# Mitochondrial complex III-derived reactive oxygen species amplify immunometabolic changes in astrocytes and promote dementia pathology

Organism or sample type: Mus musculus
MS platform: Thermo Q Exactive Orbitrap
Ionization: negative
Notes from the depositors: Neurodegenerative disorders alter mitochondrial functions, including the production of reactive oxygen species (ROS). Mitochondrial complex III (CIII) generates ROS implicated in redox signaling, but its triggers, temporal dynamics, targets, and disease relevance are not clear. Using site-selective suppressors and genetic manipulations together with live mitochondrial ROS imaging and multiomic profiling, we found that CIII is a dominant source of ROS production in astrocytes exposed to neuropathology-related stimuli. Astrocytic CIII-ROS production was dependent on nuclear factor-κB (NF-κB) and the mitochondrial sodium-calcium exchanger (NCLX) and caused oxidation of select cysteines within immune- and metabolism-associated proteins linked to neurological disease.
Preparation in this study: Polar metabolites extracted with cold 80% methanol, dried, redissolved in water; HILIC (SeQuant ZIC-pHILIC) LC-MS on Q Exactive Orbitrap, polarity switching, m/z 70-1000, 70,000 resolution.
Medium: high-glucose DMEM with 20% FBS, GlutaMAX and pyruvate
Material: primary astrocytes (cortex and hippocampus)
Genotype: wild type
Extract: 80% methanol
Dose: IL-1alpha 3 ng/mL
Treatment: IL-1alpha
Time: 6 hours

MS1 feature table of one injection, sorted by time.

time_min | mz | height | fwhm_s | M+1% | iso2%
7.00 | 356.027 | 5.6e4 | 17 | - | -
7.00 | 180.033 | 4.0e4 | 12 | - | -
7.00 | 649.189 | 3.8e4 | 15 | - | -
7.00 | 345.097 | 3.1e4 | 8 | - | -
7.02 | 274.024 | 1.5e5 | 13 | - | -
7.02 | 130.048 | 1.3e5 | 13 | - | -
7.02 | 567.186 | 5.2e4 | 13 | - | -
7.02 | 217.108 | 4.2e4 | 17 | - | -
7.02 | 130.076 | 4.2e4 | 12 | - | -
7.02 | 151.007 | 3.2e4 | 17 | - | -
7.02 | 287.053 | 3.0e4 | 31 | - | -
7.02 | 138.970 | 2.7e4 | 22 | - | -
7.02 | 156.005 | 2.6e4 | 9 | - | -
7.04 | 214.015 | 1.1e5 | 15 | - | -
7.04 | 128.072 | 5.2e4 | 88 | - | -
7.04 | 119.025 | 4.5e4 | 374 | - | -
7.04 | 189.971 | 3.6e4 | 12 | - | -
7.04 | 416.035 | 3.1e4 | 9 | - | -
7.04 | 195.033 | 2.6e4 | 6 | - | -
7.04 | 197.057 | 2.4e4 | 66 | - | -
7.06 | 225.098 | 5.5e4 | 10 | - | -
7.06 | 201.053 | 4.9e4 | 12 | - | -
7.08 | 165.076 | 3.1e5 | 11 | - | -
7.08 | 201.017 | 7.3e4 | 65 | - | -
7.08 | 207.077 | 5.3e4 | 13 | - | -
7.08 | 216.990 | 3.4e4 | 16 | - | -
7.08 | 157.014 | 2.8e4 | 53 | - | -
7.08 | 188.093 | 2.5e4 | 30 | - | -
7.11 | 133.050 | 1.1e5 | 13 | - | -
7.11 | 322.076 | 9.2e4 | 16 | - | -
7.11 | 146.082 | 5.5e4 | 16 | - | -
7.11 | 507.042 | 3.9e4 | 10 | 50 | -
7.11 | 143.915 | 2.7e4 | 28 | - | -
7.13 | 254.080 | 3.6e5 | 13 | - | -
7.13 | 256.077 | 1.2e5 | 13 | - | -
7.13 | 437.213 | 8.3e4 | 11 | - | -
7.13 | 201.035 | 6.2e4 | 16 | - | -
7.13 | 188.010 | 4.9e4 | 125 | - | -
7.13 | 114.936 | 4.6e4 | 10 | - | -
7.13 | 190.051 | 4.0e4 | 21 | - | -
7.13 | 382.109 | 3.7e4 | 10 | - | -
7.13 | 244.099 | 2.9e4 | 13 | - | -
7.13 | 219.100 | 2.8e4 | 13 | - | -
7.15 | 176.092 | 2.2e5 | 13 | 11 | -
7.15 | 300.106 | 2.1e5 | 11 | 11 | -
7.15 | 300.093 | 1.6e5 | 26 | 22 | 14
7.15 | 382.096 | 1.0e5 | 13 | 24 | -
7.15 | 442.105 | 2.9e4 | 9 | - | -
7.15 | 464.099 | 2.9e4 | 12 | - | -
7.15 | 383.029 | 2.7e4 | 9 | - | -
7.15 | 276.061 | 2.4e4 | 9 | - | -
7.17 | 360.115 | 4.7e4 | 12 | - | -
7.17 | 318.028 | 2.7e4 | 7 | - | -
7.17 | 218.117 | 2.4e4 | 11 | - | -
7.19 | 267.073 | 2.1e5 | 16 | 14 | -
7.19 | 218.094 | 4.7e4 | 13 | - | -
7.19 | 249.055 | 2.7e4 | 12 | - | -
7.21 | 140.046 | 3.4e4 | 57 | - | -
7.21 | 255.083 | 3.1e4 | 12 | - | -
7.23 | 134.047 | 3.2e5 | 15 | - | -
7.23 | 130.051 | 2.7e5 | 6 | - | -
7.23 | 138.030 | 5.3e4 | 26 | - | -
7.23 | 114.936 | 3.0e4 | 7 | - | -
7.23 | 192.066 | 2.5e4 | 13 | - | -
7.25 | 232.975 | 2.7e4 | 30 | - | -
7.25 | 168.041 | 2.6e4 | 22 | - | -
7.25 | 346.011 | 2.6e4 | 9 | - | -
7.27 | 130.099 | 4.9e4 | 16 | - | -
7.27 | 437.106 | 3.9e4 | 37 | - | -
7.27 | 130.074 | 3.4e4 | 11 | - | -
7.27 | 579.117 | 3.3e4 | 33 | - | -
7.27 | 130.102 | 3.2e4 | 11 | - | -
7.27 | 143.054 | 2.7e4 | 28 | - | -
7.27 | 310.054 | 2.6e4 | 12 | - | -
7.27 | 154.062 | 2.5e4 | 33 | - | -
7.27 | 163.051 | 2.5e4 | 50 | - | -
7.29 | 87.020 | 1.4e5 | 209 | - | -
7.29 | 130.126 | 1.0e5 | 11 | - | -
7.29 | 485.183 | 7.1e4 | 13 | 45 | 36
7.29 | 370.075 | 4.1e4 | 18 | - | -
7.29 | 250.052 | 3.4e4 | 49 | - | -
7.29 | 175.061 | 3.3e4 | 27 | - | -
7.29 | 180.041 | 2.4e4 | 22 | - | -
7.31 | 130.083 | 3.1e5 | 12 | 6 | -
7.31 | 414.110 | 2.5e5 | 20 | 42 | -
7.31 | 227.092 | 7.5e4 | 12 | - | -
7.31 | 201.015 | 7.4e4 | 18 | - | -
7.31 | 226.075 | 5.8e4 | 11 | - | -
7.31 | 425.175 | 4.9e4 | 11 | - | -
7.31 | 218.054 | 3.6e4 | 9 | - | -
7.31 | 188.056 | 2.5e4 | 53 | - | -
7.33 | 343.172 | 1.9e5 | 12 | 27 | 13
7.33 | 130.048 | 1.0e5 | 12 | - | -
7.33 | 567.186 | 7.8e4 | 12 | 47 | 28
7.33 | 138.987 | 5.9e4 | 336 | - | -
7.33 | 228.064 | 4.5e4 | 13 | - | -
7.33 | 450.076 | 3.3e4 | 16 | - | -
7.35 | 273.100 | 2.7e5 | 18 | 17 | 9
7.35 | 130.128 | 7.0e4 | 10 | - | -
7.35 | 258.083 | 5.5e4 | 15 | - | -
7.35 | 294.093 | 3.4e4 | 13 | - | -
7.35 | 330.057 | 3.3e4 | 16 | - | -
7.35 | 275.073 | 3.2e4 | 10 | - | -
7.35 | 183.041 | 2.6e4 | 66 | - | -
7.37 | 436.104 | 1.4e5 | 18 | - | -
7.37 | 416.107 | 7.4e4 | 20 | - | -
7.37 | 649.189 | 4.9e4 | 13 | - | -
7.37 | 627.194 | 3.9e4 | 12 | 50 | -
7.37 | 452.078 | 3.3e4 | 14 | - | -
7.37 | 194.046 | 2.9e4 | 16 | - | -
7.39 | 496.113 | 1.5e5 | 34 | 39 | 30
7.39 | 148.007 | 7.4e4 | 12 | - | -
7.39 | 518.107 | 5.9e4 | 34 | - | -
7.39 | 557.122 | 2.6e4 | 27 | - | -
7.41 | 578.116 | 7.3e4 | 25 | - | -
7.41 | 180.030 | 3.0e4 | 107 | - | -
7.43 | 156.912 | 1.6e5 | 7 | - | -
7.43 | 556.121 | 4.1e4 | 33 | - | -
7.45 | 122.025 | 3.5e5 | 37 | - | -
7.45 | 169.062 | 7.2e4 | 19 | - | -
7.45 | 225.024 | 4.2e4 | 15 | - | -
7.45 | 302.073 | 2.6e4 | 5 | - | -
7.45 | 205.027 | 2.5e4 | 36 | - | -
7.47 | 112.040 | 1.6e5 | 64 | - | -
7.47 | 190.072 | 1.4e5 | 15 | - | -
7.47 | 133.052 | 3.4e4 | 25 | - | -
7.47 | 662.085 | 2.6e4 | 11 | - | -
7.47 | 638.123 | 2.5e4 | 12 | - | -
7.49 | 121.050 | 3.4e5 | 16 | 5 | -
7.49 | 141.011 | 3.0e4 | 35 | - | -
7.49 | 141.022 | 3.0e4 | 20 | - | -
7.49 | 346.011 | 2.8e4 | 18 | - | -
7.49 | 147.047 | 2.8e4 | 11 | - | -
7.49 | 359.014 | 2.5e4 | 31 | - | -
7.52 | 201.034 | 8.8e4 | 30 | - | -
7.52 | 238.989 | 6.2e4 | 33 | - | -
7.52 | 329.021 | 3.5e4 | 48 | - | -
7.52 | 114.936 | 3.4e4 | 9 | - | -
7.52 | 166.015 | 3.1e4 | 24 | - | -
7.52 | 383.029 | 2.6e4 | 35 | - | -
7.54 | 318.993 | 3.6e4 | 86 | - | -
7.54 | 177.981 | 3.5e4 | 41 | - | -
7.54 | 509.040 | 3.0e4 | 13 | - | -
7.54 | 165.019 | 2.4e4 | 35 | - | -
7.54 | 303.023 | 2.4e4 | 25 | - | -
7.56 | 201.035 | 8.0e4 | 20 | - | -
7.56 | 269.013 | 5.0e4 | 58 | - | -
7.56 | 367.028 | 4.1e4 | 55 | - | -
7.56 | 592.014 | 3.5e4 | 14 | - | -
7.56 | 254.948 | 3.5e4 | 31 | - | -
7.56 | 141.023 | 3.2e4 | 26 | - | -
7.58 | 326.124 | 7.0e4 | 15 | - | -
7.60 | 160.907 | 2.4e4 | 15 | - | -
7.64 | 216.087 | 1.3e5 | 24 | - | -
7.64 | 569.108 | 4.1e4 | 18 | 48 | -
7.66 | 237.992 | 5.6e4 | 56 | - | -
7.66 | 192.070 | 2.9e4 | 11 | - | -
7.68 | 345.094 | 3.4e5 | 18 | 27 | 13
7.68 | 509.100 | 5.2e4 | 16 | - | -
7.68 | 225.064 | 3.5e4 | 16 | - | -
7.68 | 204.080 | 3.4e4 | 15 | - | -
7.68 | 220.082 | 2.9e4 | 25 | - | -
7.68 | 143.054 | 2.8e4 | 26 | - | -
7.68 | 118.023 | 2.5e4 | 45 | - | -
7.71 | 285.085 | 2.9e5 | 18 | 14 | -
7.71 | 196.028 | 1.7e5 | 13 | - | -
7.71 | 427.096 | 1.4e5 | 18 | 31 | 18
7.71 | 283.078 | 1.3e5 | 14 | - | -
7.71 | 256.059 | 9.3e4 | 15 | - | -
7.71 | 242.078 | 9.1e4 | 14 | - | -
7.71 | 487.105 | 6.4e4 | 19 | 44 | -
7.71 | 116.050 | 4.9e4 | 15 | - | -
7.71 | 367.088 | 4.4e4 | 13 | - | -
7.71 | 147.066 | 4.3e4 | 19 | - | -
7.71 | 258.056 | 3.5e4 | 15 | - | -
7.71 | 489.162 | 2.9e4 | 9 | - | -
7.71 | 261.041 | 2.8e4 | 13 | - | -
7.71 | 307.067 | 2.4e4 | 14 | - | -
7.71 | 288.060 | 2.4e4 | 8 | - | -
7.73 | 233.021 | 1.3e5 | 14 | - | -
7.73 | 434.123 | 9.0e4 | 11 | - | -
7.73 | 454.061 | 8.9e4 | 14 | 24 | -
7.73 | 223.082 | 6.7e4 | 19 | - | -
7.73 | 149.043 | 6.3e4 | 11 | - | -
7.73 | 258.074 | 6.1e4 | 8 | - | -
7.73 | 188.036 | 5.9e4 | 15 | - | -
7.73 | 178.018 | 5.5e4 | 15 | - | -
7.73 | 285.093 | 4.9e4 | 10 | - | -
7.73 | 516.126 | 3.7e4 | 9 | - | -
7.73 | 576.135 | 2.7e4 | 9 | - | -
7.73 | 374.115 | 2.6e4 | 9 | - | -
7.75 | 372.058 | 2.9e5 | 14 | 20 | 15
7.75 | 292.052 | 1.5e5 | 14 | - | -
7.75 | 222.098 | 8.5e4 | 13 | - | -
7.75 | 100.040 | 6.7e4 | 21 | - | -
7.75 | 207.999 | 4.4e4 | 14 | - | -
7.75 | 150.023 | 4.2e4 | 13 | - | -
7.75 | 203.092 | 3.8e4 | 11 | - | -
7.75 | 202.119 | 3.2e4 | 16 | - | -
7.75 | 266.011 | 2.8e4 | 15 | - | -
